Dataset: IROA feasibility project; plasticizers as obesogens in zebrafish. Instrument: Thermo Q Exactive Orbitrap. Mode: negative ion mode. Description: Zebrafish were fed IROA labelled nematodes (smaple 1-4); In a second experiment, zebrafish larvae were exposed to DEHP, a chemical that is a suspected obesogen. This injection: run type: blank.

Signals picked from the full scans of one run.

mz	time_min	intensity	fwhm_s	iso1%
99.019	0.97	8.0e3	1	-
189.999	0.97	4.5e3	5	-
143.915	0.97	8.4e3	2	-
148.954	0.97	9.3e3	1	-
388.874	0.97	8.0e3	3	-
320.903	0.98	9.6e3	4	-
255.822	0.98	8.9e3	1	-
89.075	0.98	3.5e4	2	-
398.797	0.98	8.2e3	8	-
86.007	0.99	7.2e3	2	-
298.916	0.99	1.9e4	28	-
100.988	1.00	2.4e4	27	-
146.946	1.00	8.1e3	3	-
178.949	1.00	8.1e3	2	-
290.948	1.01	9.1e3	1	-
257.819	1.01	8.3e3	9	-
121.030	1.02	1.0e4	3	-
268.952	1.03	6.7e3	2	-
152.978	1.04	1.1e4	3	-
94.980	1.04	7.1e3	5	-
92.007	1.04	2.4e4	11	-
219.893	1.04	4.6e3	3	-
374.913	1.04	4.6e3	8	-
88.901	1.05	2.7e4	3	-
89.024	1.05	1.3e4	16	-
328.907	1.05	4.6e3	12	-
207.836	1.06	1.3e4	11	-
78.958	1.06	1.3e4	2	-
171.910	1.07	1.2e4	9	-
284.917	1.08	1.0e4	2	-
150.962	1.08	8.1e3	1	-
332.827	1.09	4.5e3	5	-
530.879	1.09	4.5e3	7	-
146.947	1.10	8.3e3	5	-
184.970	1.10	7.1e3	2	-
112.004	1.11	7.5e3	1	-
336.858	1.11	9.3e3	1	-
312.895	1.11	8.7e3	2	-
156.963	1.11	8.1e3	2	-
246.944	1.12	4.6e3	26	-
89.076	1.13	2.9e4	1	-
88.901	1.14	3.2e4	2	-
199.805	1.15	7.6e3	6	-
208.917	1.15	7.7e3	4	-
222.947	1.15	4.6e3	15	-
92.007	1.16	2.6e4	3	-
152.978	1.17	1.2e4	5	-
233.905	1.17	1.3e4	3	-
191.931	1.18	1.4e4	1	-
398.798	1.18	7.0e3	4	-
178.977	1.18	4.5e3	3	-
138.907	1.19	4.5e3	5	-
146.947	1.19	9.0e3	2	-
316.855	1.20	4.7e3	5	-
145.931	1.20	4.5e3	10	-
328.907	1.20	8.6e3	1	-
208.917	1.23	9.5e3	1	-
84.009	1.24	2.9e4	3	-
290.947	1.24	8.0e3	5	-
238.878	1.25	9.4e3	4	-
112.004	1.25	8.9e3	2	-
102.019	1.25	8.8e3	2	-
98.024	1.25	1.2e4	4	-
326.903	1.25	8.5e3	4	-
324.901	1.25	8.2e3	1	-
304.914	1.25	1.3e4	2	-
86.007	1.26	6.7e3	9	-
219.893	1.26	8.0e3	4	-
248.960	1.26	7.7e3	7	-
103.003	1.27	2.8e4	10	-
99.020	1.27	8.2e3	3	-
88.901	1.27	2.9e4	1	-
146.946	1.27	1.0e4	10	-
83.024	1.27	1.5e4	7	-
148.025	1.27	1.4e4	5	-
152.978	1.27	1.4e4	2	-
146.923	1.27	1.1e4	3	-
132.030	1.27	1.1e4	8	-
170.942	1.27	1.0e4	2	-
350.892	1.27	4.8e3	9	-
84.009	1.28	3.0e4	8	-
130.014	1.28	2.0e4	7	-
233.905	1.29	1.3e4	1	-
114.019	1.29	1.1e4	3	-
89.074	1.29	3.2e4	4	-
226.928	1.29	7.5e3	3	-
144.975	1.29	5.8e3	4	-
148.943	1.30	4.5e3	17	-
89.076	1.31	1.6e4	2	-
115.999	1.31	9.3e3	2	-
198.894	1.31	8.5e3	3	-
175.959	1.31	1.3e4	4	-
100.985	1.31	9.7e3	3	-
82.971	1.31	6.0e3	13	-
374.912	1.31	4.6e3	4	-
328.908	1.32	7.7e3	1	-
149.009	1.32	7.5e3	2	-
211.981	1.33	4.7e3	3	-
134.865	1.33	1.1e4	4	-
202.970	1.35	9.6e3	3	-
324.900	1.36	8.0e3	2	-
88.902	1.36	1.9e4	5	-
92.025	1.37	1.3e4	8	-
113.989	1.37	1.2e4	2	-
227.900	1.38	7.9e3	3	-
216.938	1.38	6.9e3	3	-
268.953	1.38	8.6e3	2	-
233.905	1.39	1.1e4	2	-
100.988	1.39	2.7e4	11	-
83.024	1.39	1.1e4	1	-
112.004	1.39	4.8e3	3	-
87.008	1.40	1.7e4	13	-
318.870	1.40	9.6e3	2	-
324.901	1.40	6.7e3	2	-
132.995	1.41	1.3e4	3	-
101.007	1.42	4.6e3	3	-
94.980	1.42	4.5e3	5	-
222.936	1.42	9.0e3	2	-
111.973	1.42	7.7e3	2	-
259.876	1.43	1.2e4	2	-
158.978	1.43	2.5e4	3	-
170.871	1.43	1.8e4	3	-
138.964	1.43	1.2e4	1	-
148.954	1.43	1.2e4	1	-
205.840	1.43	1.1e4	2	-
148.943	1.43	1.0e4	1	-
178.977	1.43	8.6e3	1	-
158.847	1.43	8.3e3	1	-
88.902	1.44	1.8e4	2	-
268.953	1.44	4.6e3	1	-
256.955	1.45	1.2e4	1	-
316.855	1.45	7.2e3	5	-
234.904	1.46	4.6e3	4	-
99.019	1.46	4.5e3	2	-
78.958	1.47	9.8e3	6	-
178.958	1.47	8.4e3	1	-
350.892	1.48	7.8e3	2	-
199.805	1.48	4.5e3	8	-
132.868	1.48	1.2e4	2	-
530.879	1.49	7.4e3	2	-
219.893	1.49	4.9e3	8	-
178.949	1.51	9.7e3	1	-
230.907	1.52	1.1e4	1	-
312.895	1.52	1.0e4	2	-
255.822	1.52	7.7e3	9	-
219.893	1.52	4.7e3	1	-
100.988	1.53	2.3e4	11	-
170.871	1.53	1.2e4	2	-
164.957	1.53	1.7e4	3	-
146.947	1.53	1.5e4	1	-
166.924	1.53	1.3e4	1	-
148.025	1.53	1.1e4	1	-
222.947	1.53	8.7e3	4	-
178.977	1.53	8.3e3	4	-
143.915	1.53	4.5e3	5	-
171.910	1.54	1.1e4	1	-
78.958	1.55	1.2e4	3	-
89.076	1.56	2.0e4	3	-
104.953	1.56	8.2e3	4	-
323.901	1.56	9.7e3	4	-
102.020	1.57	4.8e3	3	-
304.914	1.57	1.1e4	2	-
318.829	1.57	4.6e3	3	-
324.901	1.58	4.6e3	3	-
88.901	1.58	3.1e4	2	-
134.865	1.58	9.0e3	4	-
246.944	1.59	8.5e3	2	-
182.896	1.59	4.9e3	12	-
224.963	1.59	1.1e4	2	-
101.007	1.61	9.9e3	5	-
257.819	1.61	8.0e3	3	-
89.077	1.62	1.8e4	3	-
260.897	1.62	1.2e4	8	-
178.958	1.62	7.5e3	1	-
255.822	1.62	4.6e3	9	-
207.836	1.62	1.0e4	1	-
111.973	1.62	5.1e3	2	-
80.974	1.62	1.7e4	2	-
350.893	1.63	7.9e3	2	-
208.917	1.63	7.3e3	3	-
374.912	1.64	4.8e3	17	-
172.868	1.64	5.0e3	4	-
88.899	1.65	3.9e4	2	-
229.915	1.65	8.0e3	1	-
88.901	1.66	2.4e4	3	-
290.948	1.66	5.1e3	12	-
84.009	1.67	1.7e4	15	-
246.944	1.67	8.7e3	2	-
222.936	1.67	8.0e3	7	-
164.836	1.67	1.5e4	3	-
219.893	1.68	9.1e3	2	-
256.955	1.68	9.7e3	8	-
198.894	1.68	5.0e3	10	-
188.933	1.69	1.3e4	2	-
144.976	1.69	4.7e3	7	-
146.947	1.69	1.7e4	1	-
152.978	1.69	1.6e4	2	-
118.987	1.69	1.6e4	2	-
148.955	1.69	1.5e4	1	-
162.982	1.69	1.5e4	2	-
138.965	1.69	1.5e4	1	-
148.025	1.69	1.2e4	2	-
187.905	1.69	1.1e4	1	-
208.947	1.69	8.9e3	4	-
184.970	1.69	8.5e3	1	-
224.963	1.69	4.7e3	6	-
113.989	1.70	1.3e4	1	-
121.030	1.70	1.0e4	1	-
231.931	1.70	9.3e3	4	-
92.025	1.70	8.2e3	6	-
323.900	1.70	1.1e4	1	-
178.957	1.70	4.7e3	4	-
127.015	1.70	4.7e3	1	-
184.970	1.72	8.4e3	2	-
178.977	1.72	7.7e3	8	-
101.007	1.72	6.9e3	3	-
100.988	1.73	2.4e4	3	-
198.894	1.74	4.7e3	4	-
350.892	1.74	4.5e3	10	-
146.946	1.75	8.8e3	2	-
208.916	1.75	8.4e3	2	-
178.958	1.75	4.9e3	4	-
88.901	1.76	1.8e4	2	-
238.878	1.77	8.5e3	5	-
227.900	1.78	4.9e3	12	-
133.014	1.79	8.2e3	4	-
146.946	1.79	9.5e3	5	-
88.901	1.79	2.5e4	3	-
100.988	1.79	2.4e4	2	-
111.973	1.79	4.6e3	12	-
284.918	1.80	1.1e4	4	-
304.914	1.81	1.0e4	2	-
307.928	1.81	1.3e4	7	-
101.007	1.81	4.5e3	5	-
256.956	1.82	1.1e4	1	-
172.868	1.82	8.0e3	2	-
374.912	1.82	4.6e3	6	-
94.980	1.83	7.6e3	3	-
306.944	1.83	4.8e3	4	-
222.947	1.83	5.0e3	6	-
115.015	1.83	4.5e3	3	-
93.008	1.84	1.4e4	3	-
229.916	1.84	8.1e3	6	-
180.881	1.84	7.4e3	4	-
146.923	1.84	4.5e3	5	-
92.007	1.85	2.1e4	2	-
238.877	1.86	1.0e4	1	-
530.879	1.86	4.7e3	9	-
197.940	1.86	4.5e3	2	-
98.024	1.87	1.0e4	2	-
104.953	1.87	8.2e3	5	-
111.973	1.87	4.8e3	13	-
178.957	1.88	8.1e3	3	-
255.822	1.88	5.1e3	9	-
146.946	1.89	9.5e3	5	-
219.893	1.89	9.2e3	1	-
187.905	1.89	4.5e3	4	-
198.894	1.89	8.3e3	8	-
208.917	1.89	7.3e3	3	-
89.074	1.90	3.7e4	2	-
178.977	1.90	1.0e4	3	-
246.944	1.90	4.5e3	7	-
88.899	1.90	3.3e4	1	-
340.936	1.90	4.7e3	1	-
310.931	1.91	8.9e3	3	-
175.959	1.93	1.6e4	9	-
118.987	1.93	1.3e4	5	-
178.949	1.93	1.1e4	2	-
224.963	1.93	9.5e3	3	-
146.923	1.93	8.9e3	1	-
208.947	1.93	8.7e3	2	-
101.007	1.93	4.6e3	2	-
92.007	1.94	2.7e4	19	-
259.875	1.94	1.4e4	4	-
186.917	1.94	8.9e3	2	-
227.900	1.94	7.7e3	2	-
278.980	1.95	1.0e4	1	-
171.910	1.95	9.9e3	1	-
208.917	1.95	4.6e3	6	-
187.905	1.95	4.7e3	3	-
146.946	1.96	9.9e3	2	-
231.978	1.96	9.1e3	7	-
318.871	1.96	7.9e3	1	-
340.938	1.96	5.1e3	4	-
88.899	1.97	3.5e4	4	-
92.025	1.97	4.9e3	2	-
114.019	1.97	7.8e3	7	-
88.901	1.97	3.8e4	2	-
89.077	1.97	3.1e4	2	-
87.925	1.97	7.3e3	5	-
246.970	1.97	4.7e3	5	-
229.916	1.97	4.6e3	5	-
268.953	1.99	7.7e3	7	-
205.840	1.99	4.9e3	15	-
133.014	1.99	8.9e3	3	-
290.947	2.00	9.5e3	9	-
530.880	2.00	8.9e3	5	-
263.939	2.01	5.1e3	3	-
146.923	2.02	7.9e3	3	-
104.953	2.03	1.2e4	2	-
100.988	2.03	2.6e4	17	-
146.946	2.03	1.1e4	4	-
162.982	2.03	9.3e3	2	-
134.865	2.03	8.2e3	2	-
231.978	2.03	7.1e3	2	-
202.970	2.05	8.9e3	2	-
312.895	2.05	1.2e4	2	-
231.895	2.05	9.5e3	3	-
230.907	2.05	8.1e3	8	-
374.912	2.06	8.0e3	9	-
166.924	2.08	1.0e4	2	-
366.862	2.08	1.0e4	2	-
94.980	2.08	4.5e3	6	-
246.944	2.08	9.4e3	1	-
178.957	2.10	5.2e3	21	-
238.891	2.11	1.5e4	2	-
298.916	2.11	1.3e4	5	-
146.946	2.11	9.6e3	3	-
197.808	2.11	4.5e3	1	-
100.985	2.11	8.9e3	6	-
133.014	2.11	5.0e3	4	-
198.894	2.11	4.7e3	7	-
238.878	2.11	1.1e4	1	-
530.881	2.11	8.5e3	2	-
100.988	2.12	2.9e4	22	-
87.925	2.12	7.1e3	4	-
88.901	2.12	3.4e4	1	-
118.987	2.13	1.3e4	4	-
302.898	2.13	4.6e3	2	-
89.077	2.15	2.9e4	1	-
222.936	2.15	9.5e3	2	-
268.953	2.15	8.2e3	2	-
102.019	2.15	4.6e3	4	-
227.900	2.17	7.7e3	2	-
304.914	2.17	1.2e4	4	-
78.958	2.17	1.1e4	3	-
259.876	2.18	1.4e4	11	-
101.007	2.18	4.6e3	4	-
89.075	2.19	3.3e4	1	-
92.007	2.19	2.5e4	6	-
88.901	2.19	2.4e4	3	-
205.840	2.19	7.9e3	3	-
208.917	2.19	4.8e3	5	-
178.977	2.19	4.9e3	11	-
87.925	2.19	4.5e3	4	-
164.836	2.20	9.6e3	2	-
170.871	2.20	8.2e3	2	-
132.868	2.20	9.2e3	3	-
146.946	2.21	8.3e3	6	-
227.900	2.21	5.1e3	7	-
82.971	2.21	8.8e3	7	-
121.030	2.21	8.5e3	17	-
366.860	2.21	4.8e3	2	-
238.891	2.22	1.2e4	9	-
230.907	2.22	8.7e3	3	-
92.025	2.22	4.8e3	1	-
152.978	2.23	1.3e4	2	-
148.025	2.23	4.7e3	5	-
156.962	2.23	4.9e3	4	-
146.923	2.24	4.9e3	9	-
98.024	2.25	4.9e3	14	-
146.947	2.25	8.3e3	2	-
307.928	2.25	1.8e4	8	-
144.975	2.25	5.0e3	6	-
302.899	2.26	4.9e3	4	-
233.905	2.26	4.7e3	8	-
219.893	2.27	9.8e3	3	-
238.878	2.27	8.5e3	3	-
152.978	2.27	1.2e4	1	-
215.010	2.27	9.3e3	2	-
146.946	2.27	8.6e3	2	-
148.025	2.27	5.1e3	6	-
208.946	2.28	8.9e3	5	-
207.931	2.28	4.5e3	3	-
202.970	2.28	1.0e4	2	-
186.917	2.28	7.9e3	4	-
92.007	2.30	2.7e4	6	-
231.978	2.30	8.5e3	3	-
308.930	2.30	4.5e3	2	-
374.913	2.31	7.8e3	4	-
246.945	2.31	6.6e3	8	-
111.973	2.31	4.9e3	10	-
198.894	2.31	7.9e3	12	-
144.944	2.31	5.3e3	40	-
133.014	2.31	8.0e3	2	-
82.971	2.32	4.6e3	4	-
89.075	2.32	3.5e4	2	-
207.836	2.32	8.3e3	2	-
88.901	2.33	2.1e4	1	-
164.957	2.33	1.3e4	3	-
150.962	2.33	1.1e4	2	-
146.946	2.33	1.0e4	3	-
450.841	2.33	5.3e3	6	-
178.949	2.33	1.0e4	1	-
318.870	2.33	8.5e3	2	-
530.879	2.33	8.9e3	3	-
227.900	2.33	4.6e3	5	-
191.931	2.34	4.7e3	15	-
98.024	2.34	7.6e3	14	-
118.992	2.34	6.5e3	5	-
